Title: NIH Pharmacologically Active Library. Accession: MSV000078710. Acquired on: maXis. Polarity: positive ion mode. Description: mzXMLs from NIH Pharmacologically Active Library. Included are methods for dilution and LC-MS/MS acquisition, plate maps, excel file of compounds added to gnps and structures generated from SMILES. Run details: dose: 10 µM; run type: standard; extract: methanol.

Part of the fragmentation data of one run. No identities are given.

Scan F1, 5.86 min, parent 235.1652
+++, above 20% of base peak:
123.0439 179.1053 235.1661
++, 5-20%:
84.9492 107.0501 115.0494 119.0860 121.0625 126.8286 133.0654 135.0805 159.1177 172.0963 177.0895 178.0942 180.1040 181.1036 195.9324 205.1227 206.1194 219.1400 229.9878

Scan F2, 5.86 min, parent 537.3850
+++, above 20% of base peak:
537.3905
++, 5-20%:
234.9922 260.9893
+, below 5%:
150.1002 164.1379 164.9830 205.0606 211.2083 216.9774 217.9842 220.9772 312.8811 349.6696 369.2137 369.7120 385.1695 396.9709 449.0753 450.1684 472.7377 517.6285 534.4915

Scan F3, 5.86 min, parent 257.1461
+++, above 20% of base peak:
93.0726 96.9977 105.0647 119.9597 120.9318 137.8886 144.0945 155.0714 160.1084 170.0968 171.1040 182.0996 184.1088 187.0725 188.0565 191.0765 196.0999 209.0444 214.1225 230.9336 231.9328 243.1007

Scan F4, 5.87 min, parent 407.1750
+++, above 20% of base peak:
105.0769 119.0893 122.0595 132.0777 133.0647 146.0723 170.9988 180.9278 184.1142 198.1343 213.1421 242.1613 254.1440 262.0482 269.9133 272.1874 297.1529 307.1373 311.1794 355.1663 361.1815 369.1802

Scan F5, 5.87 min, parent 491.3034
+++, above 20% of base peak:
115.1113 156.2037 177.1169 201.1321 216.9863 226.1135 235.1570 257.1503 258.1539 259.1276 272.1513 304.0094 347.9596 365.1224 373.1452 376.2428 380.2182 381.2279 489.3210
++, 5-20%:
145.9857 158.9344 190.0105

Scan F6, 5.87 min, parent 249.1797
+++, above 20% of base peak:
85.9003 97.0879 105.0640 130.0633 131.0731 134.9571 136.0739 137.0598 140.9177 144.9990 145.0637 163.0763 167.0269 193.1246 207.0291 207.1380 235.1265
++, 5-20%:
233.9742

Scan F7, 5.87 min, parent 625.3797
+++, above 20% of base peak:
625.3869
++, 5-20%:
93.9484 111.0393 126.0252 128.9467 171.0638 177.1169 201.0954 216.9892 235.1684 287.1441 343.2345 354.8696 375.2165 460.5315 538.3962 546.9786 553.4260 583.7554 622.3593 622.4181 623.2881

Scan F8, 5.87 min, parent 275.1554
+++, above 20% of base peak:
116.9315 117.0563 119.0611 121.0632 123.0378 149.0632 150.9231 154.0124 163.0254 164.0869 169.0497 184.1088 208.9351 234.9404 236.7621 242.2728 256.1628 260.1218
++, 5-20%:
208.0356

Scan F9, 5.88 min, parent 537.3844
+++, above 20% of base peak:
110.0202 111.0414 155.0020 156.0719 171.0561 199.0838 214.9242 215.0439 216.8251 217.9961 234.9906 249.1931 257.0589 272.1120 287.0300 307.1412 353.9854 369.2083 374.2611 423.8665 447.3057 464.0022

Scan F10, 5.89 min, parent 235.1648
+++, above 20% of base peak:
91.0521 96.0025 100.9618 107.0474 108.0541 115.0494 119.0894 123.0444 124.0023 124.0489 149.9077 163.0809 166.9369 179.1084 179.1678 194.1205 235.1675
++, 5-20%:
146.0748 158.1100 164.9498 174.0418 226.0986

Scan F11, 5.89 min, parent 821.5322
+++, above 20% of base peak:
537.3931 538.3959
++, 5-20%:
539.3916
+, below 5%:
540.3799

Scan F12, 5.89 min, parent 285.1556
+++, above 20% of base peak:
95.0484 131.0863 147.1142 173.0369
++, 5-20%:
77.8979 91.0502 97.0070 105.0672 115.0580 117.0693 119.0837 120.0906 138.0593 141.0099 148.1217 160.1185 164.9141 183.1083 184.1116 185.1126 236.0155 283.3528

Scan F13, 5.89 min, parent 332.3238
+++, above 20% of base peak:
76.9364 91.0540 102.0931 105.0759 106.0586 123.0511 127.0125 141.0265 154.0198 179.0080 214.1313 219.0430 236.9031 240.2700 269.0638 273.1702 274.0921 315.0925 332.3267
++, 5-20%:
92.0615 241.2673 314.2134

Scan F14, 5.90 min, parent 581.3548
+++, above 20% of base peak:
581.3634
++, 5-20%:
114.9704 140.0826 155.0689 156.0719 171.0535 184.0009 199.0852 242.9652 243.1194 271.1377 273.0584 294.1755 315.1914 324.2559 331.1629 338.1355 380.0398 381.3330 385.1242 405.2183 530.1429

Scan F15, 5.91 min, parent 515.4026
+++, above 20% of base peak:
115.0211 133.0307 143.0164 200.9798 207.0579 215.1520 393.8998
++, 5-20%:
53.9214 54.0208 63.8879 119.0872 129.9976 132.8475 156.8836 161.0284 209.9809 216.9952 248.1323 308.9961 359.0968 417.4698 427.9950

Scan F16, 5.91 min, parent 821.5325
+++, above 20% of base peak:
537.3943 538.3965 539.4012
++, 5-20%:
232.7552 305.2106 362.9353 369.2115 370.2253 462.8841 500.1900 510.3863 540.3932 541.4952 655.7208
+, below 5%:
282.9610 316.1853 365.0428 497.3762 504.3518 553.3047 648.0321 650.7609

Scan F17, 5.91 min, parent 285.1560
+++, above 20% of base peak:
92.0577 95.0474 100.9340 114.0929 119.0883 132.8888 147.1178 148.0759 158.0976 161.9245 173.0378 174.0354 185.1193 186.1306 194.9173 198.1269 199.1162 199.1387 202.0167 210.1280 224.1396 261.0891

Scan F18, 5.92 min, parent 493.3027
+++, above 20% of base peak:
140.9202 155.0681 171.0640 182.9710 184.1036 186.0966 216.1106 234.9832 243.1102 244.1292 307.1595 338.7911 340.3389 354.8099 360.9057 375.2901 381.1777 384.0860 421.2360 422.2292 462.7685 476.2629

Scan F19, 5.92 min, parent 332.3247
+++, above 20% of base peak:
127.0155 219.0418 240.2705 332.3264
++, 5-20%:
93.0304 93.9639 94.0372 97.9785 102.0831 109.0122 114.9961 121.0653 122.0706 124.9417 131.0846 149.1143 171.9901 174.9964 206.0396 241.2802 241.8550 243.0823

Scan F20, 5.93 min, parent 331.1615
+++, above 20% of base peak:
91.0541 109.0673 149.0965 186.9883 217.9316 219.0429 230.9369 240.2656 271.9152
++, 5-20%:
104.9832 106.0771 116.1084 121.0725 122.1036 127.0147 127.0395 187.0155 220.0405 221.0458 245.0787 300.1319 329.1741

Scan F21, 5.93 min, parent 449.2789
+++, above 20% of base peak:
224.1606 264.8980 329.1560 447.3145 449.2852
++, 5-20%:
98.0297 112.0442 187.1408 201.0279 217.0563 230.0998 258.9773 274.0989 315.1210 318.1421 324.2167 327.0253 333.2201 337.1558 384.8745 433.0004 447.1882

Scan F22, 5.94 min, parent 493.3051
+++, above 20% of base peak:
79.9580 128.9513 202.1102 208.9353 227.1265 234.9864 236.1595 259.9905 287.1954 297.8673 302.9245 323.0458 340.3133 346.0246 348.0417 355.0912 387.1544 403.1978 403.2698 421.2239 449.8480 493.3059

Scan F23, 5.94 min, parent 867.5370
+++, above 20% of base peak:
133.9809 220.9360 302.8656 338.1260 350.8843 352.1417 369.1921 371.1682 385.9061 404.0096 425.9224 537.3394 537.3935 538.3864 539.3956 617.4242 669.0087 730.5009 752.5761
++, 5-20%:
206.1882 357.1345 489.8369

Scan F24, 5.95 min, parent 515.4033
+++, above 20% of base peak:
71.8842 74.0057 89.0031 104.9999 115.0209 119.0178 133.0347 134.0293 138.0056 143.0164 144.0167 145.0135 161.0165 195.1119 226.0149 242.9334 290.0798 302.1744 312.1601 329.1993 370.8690 399.1991

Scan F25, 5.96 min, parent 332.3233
+++, above 20% of base peak:
101.0260 110.9723 167.9802 201.1125 214.1198 217.8611 231.1516 232.8585 240.2600 251.9027 252.0259 256.1695 258.1452 258.1788 270.1794 271.1983 283.2424 286.2225 287.2258 314.2064 315.2075 315.2317

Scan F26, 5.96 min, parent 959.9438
+++, above 20% of base peak:
195.1480 260.8545 288.9115 318.8773 404.2016 421.3219 426.2633 446.8515 451.2210 459.7421 491.1592 529.7812 537.3979 538.3934 568.7631 605.0925 664.1935 732.9398 741.6627 802.0298 945.5859 957.9404

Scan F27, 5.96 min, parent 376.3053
+++, above 20% of base peak:
95.0882 102.0918 123.1172 124.1132 153.0359 162.9417 202.1054 203.0223 239.0129 240.1031 246.0019 297.8947 311.2911 312.1706 322.0699 369.3603
++, 5-20%:
162.0740 186.1510 241.1282 278.1936 302.1911 312.2902

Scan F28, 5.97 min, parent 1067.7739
+++, above 20% of base peak:
313.1809 537.3997 538.3845 553.3829
++, 5-20%:
118.8984 133.9855 308.0941 309.0661 357.1232 407.1882 422.2825 464.7961 484.3765 512.1236 526.1454 549.0012 554.3911 555.3527 555.8506 611.3313 798.1620 912.2830

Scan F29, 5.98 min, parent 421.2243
+++, above 20% of base peak:
123.1173 141.0927 146.9811 203.0421 216.0813 221.0529 222.0556 321.1423 322.1386
++, 5-20%:
172.1016 189.1199 203.1782 207.0751 228.0722 243.1319 247.0712 274.8968 323.1617 377.2126 404.1934 408.1043 415.8040

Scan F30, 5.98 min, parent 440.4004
+++, above 20% of base peak:
102.0917 283.2618 340.3202 341.3239
++, 5-20%:
284.2655 300.2902 384.3239
+, below 5%:
141.0938 166.1612 180.0188 186.2269 220.8027 233.0862 239.2355 259.9903 260.0995 285.2737 286.2785 296.8683 385.3484 422.4050 438.2802

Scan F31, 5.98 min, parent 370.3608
+++, above 20% of base peak:
100.1121 142.1588
++, 5-20%:
143.1615 202.1805 309.2095
+, below 5%:
57.8914 58.9243 85.9354 98.1243 98.9957 100.0202 101.1136 114.9107 116.1065 137.9705 140.9178 146.1157 149.1335 168.9411 203.0619 203.1773 262.9029

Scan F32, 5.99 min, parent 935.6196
+++, above 20% of base peak:
421.2319 422.2353
++, 5-20%:
203.0455 221.0562 321.1415 419.1853 420.1961
+, below 5%:
146.9806 151.8955 222.0588 226.9551 241.1824 322.1406 416.8031 419.2284 423.2355 423.3030 519.1151 537.3842 538.3992 539.4062 543.3540

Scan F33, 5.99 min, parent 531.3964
+++, above 20% of base peak:
105.0015 123.0113 133.0311 143.0157 143.0428 161.0240 162.9544 177.0217 179.0533 199.1049 234.9893 260.0641 277.8781 278.8977 293.0569 331.2209 371.1909 403.1896 422.1391 460.9248 477.2319 529.8256

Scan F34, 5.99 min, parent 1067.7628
+++, above 20% of base peak:
263.1944 278.9209 313.1811 382.0347 537.3948 553.2297 553.3845 554.3940 555.3476 636.8526 657.3578
++, 5-20%:
299.1601 314.1823 388.2907 430.0191 440.3995 523.2865 538.3577 538.3950 552.4715 556.3801 869.0419

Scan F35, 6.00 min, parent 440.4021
+++, above 20% of base peak:
102.0918 283.2616 284.2669 340.3201
++, 5-20%:
123.1147 285.2699 300.2883 341.3211 440.4055
+, below 5%:
77.9769 103.0960 109.1005 110.1038 132.1418 148.0734 179.9375 226.8923 277.1769 301.2938 310.2006 342.3232 384.3385

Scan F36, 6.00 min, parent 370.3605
+++, above 20% of base peak:
100.1124 142.1586 202.1778 370.3622
++, 5-20%:
143.1604
+, below 5%:
81.9132 92.9421 101.1205 129.8319 142.0720 147.1206 149.0195 184.8902 199.0094 201.9770 202.0959 225.0493 227.0723 261.9967 266.0782 337.1663 348.1862

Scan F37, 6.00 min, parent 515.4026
+++, above 20% of base peak:
115.0195 143.0168
++, 5-20%:
89.0087 104.9647 105.0009 133.0320 138.1295 142.9880 145.0106 158.0925 169.1921 184.9524 202.1185 205.0322 264.9658 269.2466 277.2115 284.1574 295.0739 315.1617 317.1840 419.1834

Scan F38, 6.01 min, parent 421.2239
+++, above 20% of base peak:
102.0870 146.9798 149.0243 166.0739 183.9037 195.1840 200.0665 203.0462 215.1344 216.9775 221.0611 235.1723 247.9723 253.9727 265.1862 294.1993 303.0628 321.1402 329.1485 331.2172 403.9972 419.1799

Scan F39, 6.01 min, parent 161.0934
+++, above 20% of base peak:
102.0452 103.0517 105.0685 121.0663 127.0549 128.0626 131.0470 132.0526 145.0623 146.0700 155.0609
++, 5-20%:
91.0521 93.0688 101.9543 109.0620 114.9085 115.0534 117.0628 129.0661 133.0938 159.0800 161.0968

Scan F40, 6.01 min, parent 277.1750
+++, above 20% of base peak:
105.0718 118.0707 119.0872 123.0457 123.1261 131.0851 132.0800 135.0890 137.0567 144.0993 149.0219 153.0734 157.1009 158.1025 159.1205 165.0516 168.0954 179.1060 183.1125 218.1930 235.1674 263.1029

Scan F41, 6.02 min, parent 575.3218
+++, above 20% of base peak:
299.1644 300.1606
++, 5-20%:
122.0353 162.1043 182.8902 193.0515 227.1533 229.0441 273.1241 277.1814 282.2047 301.1532 306.8758 307.2002 315.9516 324.1268 333.1362 339.1390 370.3630 493.2873 513.0380 513.9220

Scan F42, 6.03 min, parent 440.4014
+++, above 20% of base peak:
283.2635 340.3184 341.3265
++, 5-20%:
97.0997 102.0850 103.0970 136.9238 160.9558 201.9374 216.9819 253.9797 282.2649 283.2019 284.2632 298.7849 300.2917 301.2929 302.3010 310.0569 327.1906 340.9913 440.4035

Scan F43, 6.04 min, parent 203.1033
+++, above 20% of base peak:
82.0466 95.0821 98.9976 105.0361 105.0728 106.0699 112.9921 115.0558 116.0550 117.0671 118.0728 119.0850 131.0445 132.1372 141.0525 143.0784 145.0685 146.0720 149.0292 149.1385 161.0966 170.0779

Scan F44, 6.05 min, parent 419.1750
+++, above 20% of base peak:
103.0324 119.0785 121.1004 123.1172 139.0479 148.1169 168.9746 214.8279 221.0600 227.1172 249.8973 277.7884 283.2487 305.9106 312.1421 315.1595 339.1536 361.2722 374.2725 389.1812 417.2539 419.1790

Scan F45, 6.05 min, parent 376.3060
+++, above 20% of base peak:
65.0947 102.0915 123.1195 124.1175 130.9979 132.8956 135.1236 181.0884 183.1405 202.1122 210.0615 239.1508 245.1999 287.9579 302.0310 302.1831 311.2912 313.1944 331.2135 333.3795 368.3584 369.3576

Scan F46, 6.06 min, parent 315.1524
+++, above 20% of base peak:
89.0537 107.0632 113.9419 126.9507 127.9290 131.0868 133.0952 142.9380 144.9319 152.0941 154.0173 162.9720 198.9745 216.9783 218.1900 221.0955 231.0364 234.9864 261.1725 273.1701 298.0662 302.1348

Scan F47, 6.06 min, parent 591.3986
+++, above 20% of base peak:
147.0096 198.9700 207.0835 216.9830 226.9792 234.9922 235.1722 262.0933 277.0623 289.1176 291.0702 371.1523 404.1811 410.2862 430.1055 446.1780 501.1872 521.3756 528.2928 533.3140 589.3905 591.4023

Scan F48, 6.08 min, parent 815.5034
+++, above 20% of base peak:
537.3896 538.4025 815.5117
++, 5-20%:
142.9809 155.0715 275.8348 329.1125 354.2964 391.1866 422.3068 470.7364 537.4454 539.3950 540.4119 541.4210 551.3026 640.7211 663.3266 729.3994 772.4438 781.0419 813.5413

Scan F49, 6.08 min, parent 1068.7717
+++, above 20% of base peak:
178.8217 313.1777 314.1836 314.2099 315.1818 329.3978 332.0038 355.1811 359.9156 468.1517 518.1315 537.3832 538.3893 551.4287 553.3871 554.3892 624.7950 849.6767 865.8647
++, 5-20%:
151.0259 417.8846 840.4711

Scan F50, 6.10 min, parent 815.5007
+++, above 20% of base peak:
537.4005 538.3958 815.5024
++, 5-20%:
156.0768 217.0804 219.1761 236.9889 252.8795 292.2396 301.2050 463.2821 472.4911 522.8493 533.5441 539.3959 540.3885 561.9572 563.3169 598.1108 645.1266 647.0491 792.9123

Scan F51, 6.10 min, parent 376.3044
+++, above 20% of base peak:
94.8709 102.0907 121.0632 123.1155 172.1172 202.1009 216.8016 217.1270 220.9742 224.1633 240.1307 288.1843 290.0728 302.2076 309.1288 311.2957 320.7957 332.8529 333.1289 360.8223 373.2260
++, 5-20%:
163.9365

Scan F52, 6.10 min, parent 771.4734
+++, above 20% of base peak:
771.4811
++, 5-20%:
116.1043 117.0908 119.0633 177.1593 185.0878 197.9662 199.0964 243.1101 247.0986 313.1769 433.2029 435.2119 491.5382 537.3981 591.3300 632.8404 662.0812 685.3890 699.4310 700.2640 722.5656

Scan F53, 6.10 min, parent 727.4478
+++, above 20% of base peak:
727.4560
++, 5-20%:
62.0369 144.9583 155.0712 169.0818 216.9775 218.0724 232.0935 243.1225 287.1394 298.9866 359.1494 367.9041 384.2184 426.7974 428.9506 437.9051 480.2628 579.3157 595.4901 626.2234 641.3372

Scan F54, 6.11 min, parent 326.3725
+++, above 20% of base peak:
106.0667 110.9743 120.0819 121.0260 126.9811 128.9874 142.9214 144.9583 171.9632 186.2180 186.9582 187.2250 190.9692 212.9301 223.0948 227.0993 241.0847 254.0806 277.0757 282.0977 315.1207 324.2021

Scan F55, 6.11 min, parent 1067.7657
+++, above 20% of base peak:
313.1809 314.1900 537.3849 553.3844 554.3919 555.3952
++, 5-20%:
220.1082 316.1725 316.2099 321.9482 323.3210 331.1919 365.8797 430.2749 511.7584 552.3964 553.4730 648.8072 710.0472 745.2928 753.3073 755.0345

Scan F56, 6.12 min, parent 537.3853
+++, above 20% of base peak:
283.2621 340.3196 537.3929
++, 5-20%:
95.0861 102.0906 123.1191 341.3269 403.1823
+, below 5%:
110.9652 128.1072 174.9960 198.9707 216.9828 217.9894 231.9509 233.9711 234.9877 284.2653 366.3372 369.2063 389.3972 535.3291

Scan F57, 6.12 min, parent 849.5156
+++, above 20% of base peak:
335.1224 537.3939 538.3947
++, 5-20%:
539.3942
+, below 5%:
140.1508 271.9411 333.2469 335.2537 336.1256 337.2355 395.4059 404.4692 414.9437 441.7828 479.0899 526.3593 536.6885 536.8730 538.4755 539.4436 594.6110 808.0005

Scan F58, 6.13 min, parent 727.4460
+++, above 20% of base peak:
186.0825 199.0935 214.1166 222.1562 243.1206 244.1196 287.1464 331.0722 331.1519 333.9976 361.2003 463.2375 471.0905 479.2394 504.1993 595.3635 599.3649 641.3239 641.3563 655.3583 669.4248 725.0820

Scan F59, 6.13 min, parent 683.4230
+++, above 20% of base peak:
683.4282
++, 5-20%:
77.9277 133.0860 142.9379 183.1000 184.1142 215.0934 230.1206 246.0983 259.1179 271.1539 288.1707 324.0800 326.2730 331.1623 419.1792 451.8760 488.1460 537.3954 597.3199 623.0941 680.4595

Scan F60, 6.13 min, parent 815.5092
+++, above 20% of base peak:
537.3928 538.3958
++, 5-20%:
539.3928
+, below 5%:
301.1390 538.3045 540.3945 815.5134

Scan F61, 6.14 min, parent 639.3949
+++, above 20% of base peak:
639.4031
++, 5-20%:
100.0162 158.9494 203.0845 216.1016 219.1524 254.1026 257.1225 272.8280 284.2780 308.0169 335.1772 353.1207 361.1891 369.0654 383.2279 390.8990 402.8376 497.0606 534.8595 573.3236 634.8947

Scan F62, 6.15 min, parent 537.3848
+++, above 20% of base peak:
340.3236 537.3914
++, 5-20%:
102.0911 123.1185 125.9738 149.0243 155.1061 175.9085 234.9930 246.9454 283.1393 283.2617 301.1393
+, below 5%:
118.0188 124.0732 146.9903 207.0292 259.0155 369.2166 425.6797 534.7999 534.8598

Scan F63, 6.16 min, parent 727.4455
+++, above 20% of base peak:
199.0876 215.0847 262.0998 279.2201 287.1345 298.0663 303.1260 340.2983 391.0566 391.2062 392.1989 407.1397 437.2015 468.8294 506.7727 530.1016 537.3793 596.1216 612.0249 675.6501 685.5367 712.0694
